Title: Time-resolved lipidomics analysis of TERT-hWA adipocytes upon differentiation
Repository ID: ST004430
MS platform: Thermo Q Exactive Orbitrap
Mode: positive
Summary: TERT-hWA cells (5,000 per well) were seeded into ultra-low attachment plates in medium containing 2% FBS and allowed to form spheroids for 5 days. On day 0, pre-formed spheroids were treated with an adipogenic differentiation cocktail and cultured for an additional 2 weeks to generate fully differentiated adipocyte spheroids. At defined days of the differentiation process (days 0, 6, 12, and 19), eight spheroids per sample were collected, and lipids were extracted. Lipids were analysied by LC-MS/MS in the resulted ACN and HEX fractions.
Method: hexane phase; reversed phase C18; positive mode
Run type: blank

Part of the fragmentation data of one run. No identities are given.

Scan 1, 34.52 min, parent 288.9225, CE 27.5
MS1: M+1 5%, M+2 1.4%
<pre>
m/z=90.977, I=1000
m/z=220.935, I=152
</pre>

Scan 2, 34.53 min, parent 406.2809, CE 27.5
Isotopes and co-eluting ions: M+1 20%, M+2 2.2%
<pre>
m/z=85.950, I=205
m/z=97.006, I=298
m/z=97.008, I=492
m/z=142.939, I=317
m/z=164.921, I=1000
m/z=185.081, I=720
m/z=250.904, I=197
m/z=316.240, I=198
m/z=368.814, I=194
m/z=376.462, I=223
</pre>

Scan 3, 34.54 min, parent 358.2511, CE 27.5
<pre>
m/z=83.990, I=133
m/z=90.977, I=179
m/z=91.055, I=1000
m/z=97.009, I=321
m/z=149.024, I=459
m/z=164.921, I=427
m/z=182.781, I=155
m/z=192.944, I=135
m/z=194.945, I=201
m/z=215.084, I=295
</pre>

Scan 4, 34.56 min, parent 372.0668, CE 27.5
<pre>
m/z=63.996, I=422
m/z=90.977, I=635
m/z=96.977, I=436
m/z=97.006, I=1000
m/z=98.985, I=855
m/z=174.993, I=794
m/z=184.840, I=436
m/z=197.083, I=482
m/z=238.236, I=468
m/z=327.078, I=475
</pre>

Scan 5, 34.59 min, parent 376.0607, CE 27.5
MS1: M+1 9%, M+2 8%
<pre>
m/z=66.079, I=214
m/z=66.081, I=1000
m/z=86.002, I=92
m/z=97.006, I=236
m/z=97.009, I=143
m/z=153.866, I=99
m/z=261.110, I=113
m/z=300.025, I=116
</pre>

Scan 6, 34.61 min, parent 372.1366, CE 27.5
<pre>
m/z=97.007, I=989
m/z=98.985, I=1000
m/z=127.120, I=360
m/z=130.055, I=313
m/z=174.992, I=694
m/z=237.942, I=329
m/z=251.001, I=386
m/z=255.154, I=331
m/z=337.696, I=363
m/z=366.707, I=395
</pre>

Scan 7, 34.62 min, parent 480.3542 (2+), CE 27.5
<pre>
m/z=78.895, I=374
m/z=80.949, I=430
m/z=90.977, I=750
m/z=97.008, I=1000
m/z=220.936, I=566
m/z=282.906, I=740
m/z=300.915, I=554
m/z=426.951, I=399
m/z=757.771, I=386
m/z=799.078, I=386
</pre>

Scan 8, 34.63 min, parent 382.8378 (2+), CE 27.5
<pre>
m/z=66.401, I=237
m/z=66.403, I=179
m/z=97.006, I=139
m/z=149.808, I=62
m/z=164.921, I=1000
m/z=284.870, I=313
m/z=547.781, I=64
m/z=590.717, I=65
m/z=597.150, I=66
m/z=631.499, I=67
</pre>

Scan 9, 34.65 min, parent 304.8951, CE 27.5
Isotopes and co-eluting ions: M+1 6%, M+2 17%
<pre>
m/z=90.977, I=1000
m/z=97.006, I=118
m/z=97.009, I=53
m/z=168.967, I=55
m/z=205.914, I=46
</pre>

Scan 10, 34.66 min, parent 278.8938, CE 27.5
<pre>
m/z=57.071, I=206
m/z=80.949, I=596
m/z=87.045, I=50
m/z=90.977, I=85
m/z=97.009, I=46
m/z=101.060, I=66
m/z=149.024, I=1000
m/z=164.921, I=184
m/z=191.071, I=136
m/z=209.082, I=195
</pre>

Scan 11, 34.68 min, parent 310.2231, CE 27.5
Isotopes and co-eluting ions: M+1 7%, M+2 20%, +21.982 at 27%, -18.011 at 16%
<pre>
m/z=51.040, I=75
m/z=66.002, I=819
m/z=66.004, I=136
m/z=89.023, I=82
m/z=94.900, I=78
m/z=97.006, I=129
m/z=97.009, I=199
m/z=101.060, I=1000
m/z=164.921, I=444
</pre>

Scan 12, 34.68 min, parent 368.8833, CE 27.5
<pre>
m/z=90.977, I=149
m/z=97.007, I=213
m/z=164.921, I=872
m/z=232.908, I=427
m/z=300.836, I=491
m/z=306.280, I=115
m/z=318.846, I=646
m/z=327.078, I=1000
m/z=341.862, I=120
m/z=360.892, I=434
</pre>

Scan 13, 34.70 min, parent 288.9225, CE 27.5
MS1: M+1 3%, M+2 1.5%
<pre>
m/z=90.977, I=1000
m/z=220.935, I=156
</pre>

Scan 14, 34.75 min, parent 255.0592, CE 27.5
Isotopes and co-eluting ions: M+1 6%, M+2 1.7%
<pre>
m/z=81.070, I=545
m/z=85.066, I=275
m/z=95.086, I=410
m/z=97.008, I=774
m/z=98.985, I=477
m/z=107.086, I=320
m/z=109.102, I=313
m/z=121.101, I=276
m/z=195.139, I=672
m/z=255.059, I=1000
</pre>

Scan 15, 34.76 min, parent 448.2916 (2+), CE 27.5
<pre>
m/z=65.715, I=1000
m/z=97.007, I=282
m/z=164.921, I=226
m/z=178.475, I=70
m/z=185.081, I=95
m/z=294.879, I=248
m/z=306.852, I=332
m/z=392.539, I=71
m/z=420.939, I=71
m/z=736.341, I=76
</pre>

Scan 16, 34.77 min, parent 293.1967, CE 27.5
<pre>
m/z=59.050, I=94
m/z=89.001, I=66
m/z=90.977, I=151
m/z=97.007, I=168
m/z=101.060, I=1000
m/z=164.921, I=347
m/z=193.139, I=123
m/z=202.108, I=84
m/z=250.793, I=62
m/z=264.760, I=62
</pre>

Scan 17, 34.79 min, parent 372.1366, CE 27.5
<pre>
m/z=65.933, I=1000
m/z=90.977, I=121
m/z=97.008, I=223
m/z=98.985, I=168
m/z=126.092, I=104
m/z=174.993, I=146
m/z=251.001, I=90
m/z=294.250, I=81
m/z=322.840, I=94
m/z=327.079, I=239
</pre>

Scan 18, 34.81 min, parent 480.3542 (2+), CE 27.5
<pre>
m/z=80.534, I=501
m/z=90.977, I=619
m/z=97.006, I=1000
m/z=97.009, I=833
m/z=172.351, I=484
m/z=325.694, I=502
m/z=340.322, I=499
m/z=395.980, I=493
m/z=558.206, I=492
m/z=674.203, I=502
</pre>

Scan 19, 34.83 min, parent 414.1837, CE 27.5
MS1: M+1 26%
<pre>
m/z=54.976, I=337
m/z=90.977, I=839
m/z=92.059, I=320
m/z=97.008, I=1000
m/z=111.917, I=359
m/z=164.921, I=772
m/z=220.935, I=425
m/z=264.833, I=359
m/z=274.190, I=327
m/z=327.078, I=678
</pre>

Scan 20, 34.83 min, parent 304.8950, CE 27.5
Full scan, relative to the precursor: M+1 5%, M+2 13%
<pre>
m/z=90.977, I=1000
m/z=97.007, I=94
m/z=106.951, I=40
m/z=164.921, I=40
m/z=282.704, I=46
</pre>

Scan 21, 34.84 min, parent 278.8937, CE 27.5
<pre>
m/z=57.071, I=210
m/z=80.949, I=581
m/z=87.045, I=60
m/z=90.977, I=88
m/z=149.024, I=1000
m/z=164.921, I=171
m/z=167.034, I=63
m/z=191.071, I=149
m/z=209.081, I=188
m/z=219.057, I=49
</pre>

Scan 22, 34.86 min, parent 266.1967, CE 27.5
<pre>
m/z=59.050, I=806
m/z=87.045, I=817
m/z=97.006, I=1000
m/z=101.060, I=790
m/z=105.038, I=467
m/z=115.076, I=703
m/z=131.932, I=365
m/z=161.060, I=712
m/z=220.133, I=425
m/z=235.753, I=452
</pre>

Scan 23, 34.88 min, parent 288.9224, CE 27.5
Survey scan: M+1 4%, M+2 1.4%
<pre>
m/z=90.977, I=1000
m/z=220.935, I=184
</pre>

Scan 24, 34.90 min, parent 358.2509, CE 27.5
<pre>
m/z=90.977, I=439
m/z=91.055, I=1000
m/z=97.006, I=395
m/z=97.009, I=219
m/z=149.024, I=415
m/z=164.921, I=903
m/z=190.210, I=176
m/z=215.084, I=472
m/z=246.928, I=203
m/z=275.141, I=233
</pre>

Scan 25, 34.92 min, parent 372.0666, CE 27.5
<pre>
m/z=52.935, I=351
m/z=97.007, I=1000
m/z=98.985, I=818
m/z=105.014, I=322
m/z=118.859, I=375
m/z=133.086, I=440
m/z=174.993, I=631
m/z=204.952, I=386
m/z=327.079, I=621
</pre>

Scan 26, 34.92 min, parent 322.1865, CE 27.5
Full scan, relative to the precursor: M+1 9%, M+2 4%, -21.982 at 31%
<pre>
m/z=71.087, I=373
m/z=97.008, I=1000
m/z=122.975, I=413
m/z=157.050, I=399
m/z=180.895, I=456
m/z=187.097, I=968
m/z=221.268, I=352
m/z=226.030, I=352
m/z=227.122, I=360
m/z=289.935, I=434
</pre>

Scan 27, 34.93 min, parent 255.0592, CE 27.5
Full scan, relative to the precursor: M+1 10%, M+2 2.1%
<pre>
m/z=57.071, I=358
m/z=81.071, I=600
m/z=83.086, I=223
m/z=97.007, I=779
m/z=98.985, I=218
m/z=109.102, I=355
m/z=195.138, I=732
m/z=222.269, I=228
m/z=237.185, I=364
m/z=255.059, I=1000
</pre>

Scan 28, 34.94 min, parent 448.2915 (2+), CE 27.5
<pre>
m/z=66.053, I=1000
m/z=66.055, I=171
m/z=87.045, I=118
m/z=90.646, I=129
m/z=97.006, I=298
m/z=97.009, I=134
m/z=164.921, I=485
m/z=294.879, I=201
m/z=306.852, I=647
m/z=552.383, I=117
</pre>

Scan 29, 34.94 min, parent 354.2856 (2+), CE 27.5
<pre>
m/z=66.229, I=655
m/z=82.946, I=80
m/z=90.977, I=78
m/z=97.009, I=104
m/z=101.061, I=75
m/z=103.076, I=1000
m/z=164.921, I=81
m/z=175.134, I=76
m/z=445.316, I=78
m/z=647.661, I=74
</pre>

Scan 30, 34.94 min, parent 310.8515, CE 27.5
<pre>
m/z=97.005, I=61
m/z=97.009, I=81
m/z=164.921, I=1000
</pre>

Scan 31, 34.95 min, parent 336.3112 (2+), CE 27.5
<pre>
m/z=66.397, I=267
m/z=66.399, I=1000
m/z=66.400, I=399
m/z=80.949, I=561
m/z=90.977, I=167
m/z=97.008, I=415
m/z=151.097, I=368
m/z=164.921, I=271
m/z=238.216, I=189
m/z=255.303, I=166
</pre>

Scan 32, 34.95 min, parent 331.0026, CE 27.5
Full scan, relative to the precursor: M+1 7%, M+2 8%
<pre>
m/z=66.004, I=798
m/z=80.949, I=168
m/z=97.008, I=183
m/z=98.985, I=1000
m/z=159.042, I=181
m/z=176.990, I=105
m/z=211.804, I=70
m/z=274.986, I=70
m/z=295.320, I=71
m/z=302.869, I=80
</pre>

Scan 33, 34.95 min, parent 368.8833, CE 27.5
<pre>
m/z=90.977, I=90
m/z=97.008, I=130
m/z=164.921, I=846
m/z=232.908, I=380
m/z=300.835, I=165
m/z=306.280, I=73
m/z=318.846, I=435
m/z=327.079, I=1000
m/z=341.860, I=62
m/z=360.893, I=327
</pre>

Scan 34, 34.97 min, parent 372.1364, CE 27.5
<pre>
m/z=90.977, I=713
m/z=97.006, I=467
m/z=97.008, I=986
m/z=98.985, I=1000
m/z=164.921, I=501
m/z=174.992, I=585
m/z=223.973, I=399
m/z=298.701, I=369
m/z=315.895, I=490
m/z=327.078, I=663
</pre>

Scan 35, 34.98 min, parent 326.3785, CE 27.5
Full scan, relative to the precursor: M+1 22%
<pre>
m/z=59.050, I=63
m/z=65.933, I=170
m/z=65.935, I=174
m/z=97.007, I=120
m/z=98.985, I=525
m/z=117.091, I=38
m/z=159.042, I=108
m/z=164.921, I=60
m/z=174.992, I=83
m/z=326.379, I=1000
</pre>

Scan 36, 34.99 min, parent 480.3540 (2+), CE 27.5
<pre>
m/z=95.792, I=390
m/z=97.006, I=1000
m/z=99.637, I=365
m/z=121.199, I=433
m/z=198.796, I=390
m/z=254.194, I=365
m/z=316.208, I=378
m/z=342.965, I=397
m/z=386.043, I=424
m/z=876.594, I=488
</pre>
